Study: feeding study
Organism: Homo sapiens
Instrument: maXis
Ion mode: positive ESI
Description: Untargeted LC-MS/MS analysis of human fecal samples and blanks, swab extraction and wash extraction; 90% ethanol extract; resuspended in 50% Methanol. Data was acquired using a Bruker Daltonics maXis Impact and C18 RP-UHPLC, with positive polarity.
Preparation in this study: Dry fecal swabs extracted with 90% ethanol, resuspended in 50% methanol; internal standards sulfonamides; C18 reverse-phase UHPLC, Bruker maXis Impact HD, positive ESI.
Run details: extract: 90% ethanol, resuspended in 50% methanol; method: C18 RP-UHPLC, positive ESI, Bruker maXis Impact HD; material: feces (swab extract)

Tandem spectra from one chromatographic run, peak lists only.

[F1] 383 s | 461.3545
peak,m/z,intensidad
1,95.085,13
2,97.064,9
3,121.099,11
4,123.037,8
5,123.078,20
6,137.093,9
7,147.115,9
8,149.093,44
9,165.088,100
10,166.090,13
11,175.107,13
12,189.123,16
13,255.115,10
14,459.335,25

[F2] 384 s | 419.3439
peak,m/z,intensidad
1,107.084,29
2,109.099,60
3,145.098,43
4,147.114,51
5,149.093,49
6,149.129,30
7,159.113,41
8,161.129,44
9,175.144,30
10,187.144,29
11,201.042,100
12,201.161,36
13,255.206,55
14,383.327,86

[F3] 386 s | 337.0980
peak,m/z,intensidad
1,119.083,8
2,133.098,9
3,135.114,8
4,145.097,9
5,147.115,8
6,159.113,13
7,161.129,9
8,173.129,8
9,201.159,9
10,213.160,9
11,227.175,11
12,265.190,10
13,321.251,63
14,337.098,100

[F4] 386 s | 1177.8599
peak,m/z,intensidad
1,339.262,7
2,357.272,100
3,358.275,30
4,359.278,4
5,375.282,22
6,376.285,6
7,393.292,3
8,767.566,4
9,768.570,2
10,785.576,19
11,786.579,11
12,787.583,3

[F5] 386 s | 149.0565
peak,m/z,intensidad
1,77.037,41
2,78.041,3
3,79.052,4
4,93.069,3
5,95.048,10
6,103.050,2
7,105.031,100
8,105.067,3
9,106.034,5
10,115.050,3
11,119.084,3
12,149.056,22

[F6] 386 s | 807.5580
peak,m/z,intensidad
1,357.271,16
2,358.276,5
3,413.259,3
4,415.274,100
5,416.277,29
6,417.280,4
7,433.284,14
8,434.287,4
9,608.406,3
10,608.907,3

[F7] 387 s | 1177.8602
peak,m/z,intensidad
1,321.251,2
2,339.261,15
3,340.265,4
4,357.272,100
5,358.275,58
6,359.278,7
7,375.281,37
8,376.285,10
9,393.291,4
10,767.565,6
11,768.569,3
12,785.576,27
13,786.579,16
14,787.583,4

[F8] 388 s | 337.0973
peak,m/z,intensidad
1,105.068,14
2,119.083,19
3,131.083,15
4,135.114,13
5,145.099,22
6,147.115,15
7,159.114,26
8,173.128,16
9,201.160,13
10,213.160,16
11,225.158,18
12,227.174,19
13,321.251,100
14,337.099,29

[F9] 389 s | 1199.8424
peak,m/z,intensidad
1,357.272,3
2,413.258,22
3,414.262,6
4,415.274,100
5,416.277,26
6,417.280,4
7,433.284,14
8,434.288,4
9,807.558,17
10,808.560,9
11,809.564,3

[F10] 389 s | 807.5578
peak,m/z,intensidad
1,357.272,10
2,358.276,4
3,413.258,67
4,414.262,20
5,415.274,100
6,416.277,28
7,417.280,4
8,433.284,13
9,434.288,4

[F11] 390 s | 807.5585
peak,m/z,intensidad
1,357.273,9
2,358.275,3
3,413.259,35
4,414.263,9
5,415.274,100
6,416.278,26
7,417.281,4
8,433.284,13
9,434.287,3

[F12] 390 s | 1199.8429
peak,m/z,intensidad
1,413.258,12
2,414.263,3
3,415.274,100
4,416.278,27
5,417.281,5
6,433.285,14
7,434.287,4
8,807.557,17
9,808.561,9
10,809.563,3

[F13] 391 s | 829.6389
peak,m/z,intensidad
1,161.130,4
2,215.175,6
3,255.206,4
4,299.253,12
5,339.261,9
6,355.255,5
7,357.272,100
8,358.277,25
9,365.314,15
10,366.317,5
11,383.324,89
12,384.328,31
13,401.335,26
14,402.339,10

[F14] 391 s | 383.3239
peak,m/z,intensidad
1,81.068,45
2,95.084,54
3,109.099,73
4,121.100,46
5,133.099,84
6,135.114,90
7,145.098,55
8,147.113,100
9,149.129,55
10,159.115,51
11,161.129,86
12,201.161,51
13,215.175,81
14,383.324,96

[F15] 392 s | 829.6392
peak,m/z,intensidad
1,175.145,5
2,215.175,6
3,299.252,22
4,339.261,8
5,355.256,5
6,357.273,100
7,358.275,26
8,365.314,17
9,366.320,5
10,383.325,88
11,384.327,27
12,401.333,29
13,402.338,6
14,440.268,13

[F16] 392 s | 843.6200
peak,m/z,intensidad
1,137.055,2
2,287.196,3
3,357.273,19
4,358.278,5
5,379.290,3
6,383.324,3
7,395.289,10
8,397.303,100
9,398.307,31
10,399.311,4
11,413.298,9
12,415.313,67
13,416.316,21
14,417.321,5

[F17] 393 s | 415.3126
peak,m/z,intensidad
1,107.084,11
2,119.083,12
3,133.099,12
4,135.114,11
5,145.098,22
6,147.114,12
7,159.114,19
8,199.144,12
9,213.160,21
10,227.176,15
11,241.191,10
12,255.206,12
13,397.303,100
14,398.306,27

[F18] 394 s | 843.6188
peak,m/z,intensidad
1,123.040,2
2,241.193,2
3,357.273,16
4,358.277,3
5,365.313,2
6,379.295,3
7,395.290,4
8,397.303,100
9,398.306,29
10,399.311,4
11,413.298,4
12,415.313,62
13,416.316,16
14,417.321,3

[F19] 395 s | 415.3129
peak,m/z,intensidad
1,121.100,15
2,133.099,19
3,135.115,16
4,145.098,28
5,147.115,30
6,159.114,26
7,161.128,19
8,199.144,20
9,213.160,26
10,227.176,15
11,255.205,20
12,357.275,20
13,397.303,100
14,398.307,27

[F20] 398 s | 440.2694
peak,m/z,intensidad
1,109.098,10
2,123.039,15
3,135.115,8
4,149.093,7
5,149.130,12
6,151.072,7
7,165.088,16
8,193.078,7
9,209.073,8
10,215.175,9
11,268.259,12
12,299.253,100
13,300.257,15
14,357.267,7

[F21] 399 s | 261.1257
peak,m/z,intensidad
1,95.084,7
2,123.076,9
3,133.099,7
4,137.093,12
5,157.018,5
6,161.127,6
7,205.078,4
8,215.113,7
9,259.111,18
10,261.126,100

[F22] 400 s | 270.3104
peak,m/z,intensidad
1,97.063,1
2,102.125,3
3,107.084,1
4,119.084,1
5,121.099,1
6,123.084,1
7,124.081,1
8,135.079,1
9,175.108,1
10,184.203,4
11,186.218,33
12,187.223,4
13,211.087,2
14,270.311,100

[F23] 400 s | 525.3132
peak,m/z,intensidad
1,81.068,3
2,109.099,3
3,123.041,4
4,123.077,4
5,149.093,4
6,165.088,100
7,166.091,14
8,177.087,4
9,181.081,3
10,205.121,4
11,223.091,3
12,245.044,65
13,246.047,8
14,267.118,4

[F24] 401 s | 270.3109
peak,m/z,intensidad
1,81.071,1
2,85.099,1
3,95.083,1
4,102.126,3
5,107.082,2
6,109.063,1
7,109.100,1
8,123.078,2
9,139.004,1
10,139.073,1
11,184.203,5
12,186.218,31
13,187.221,4
14,270.311,100

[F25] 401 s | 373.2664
peak,m/z,intensidad
1,95.084,13
2,107.084,11
3,121.098,11
4,133.099,15
5,135.114,19
6,147.115,20
7,149.094,100
8,161.128,21
9,189.124,10
10,215.176,14
11,251.149,19
12,337.243,11
13,355.258,14
14,357.274,26

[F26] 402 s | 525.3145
peak,m/z,intensidad
1,109.099,5
2,123.041,10
3,137.054,5
4,165.088,100
5,166.094,6
6,181.080,9
7,205.080,6
8,209.075,10
9,217.156,8
10,237.103,9
11,245.044,49
12,246.044,9
13,267.115,6
14,289.152,6

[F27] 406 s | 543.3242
peak,m/z,intensidad
1,120.078,4
2,123.039,7
3,123.078,4
4,149.093,5
5,165.052,4
6,165.088,100
7,166.088,15
8,181.081,6
9,182.078,6
10,195.096,4
11,209.075,5
12,245.044,45
13,246.048,6
14,267.116,4

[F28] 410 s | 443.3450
peak,m/z,intensidad
1,123.039,15
2,123.078,6
3,137.094,10
4,149.094,100
5,150.096,13
6,165.087,54
7,166.091,7
8,181.080,8
9,189.126,7
10,193.082,6
11,195.095,9
12,197.075,6
13,205.119,7
14,237.107,6

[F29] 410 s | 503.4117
peak,m/z,intensidad
1,123.040,16
2,123.078,14
3,139.006,10
4,139.072,14
5,145.132,57
6,165.087,12
7,181.081,15
8,255.115,15
9,483.339,28
10,485.399,43
11,486.403,17
12,500.339,13
13,501.349,100
14,503.411,16

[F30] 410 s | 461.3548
peak,m/z,intensidad
1,109.099,7
2,121.100,7
3,123.039,8
4,123.077,7
5,149.093,44
6,149.129,8
7,150.097,8
8,151.072,10
9,165.088,100
10,166.091,6
11,175.110,9
12,189.123,16
13,205.118,10
14,255.123,7
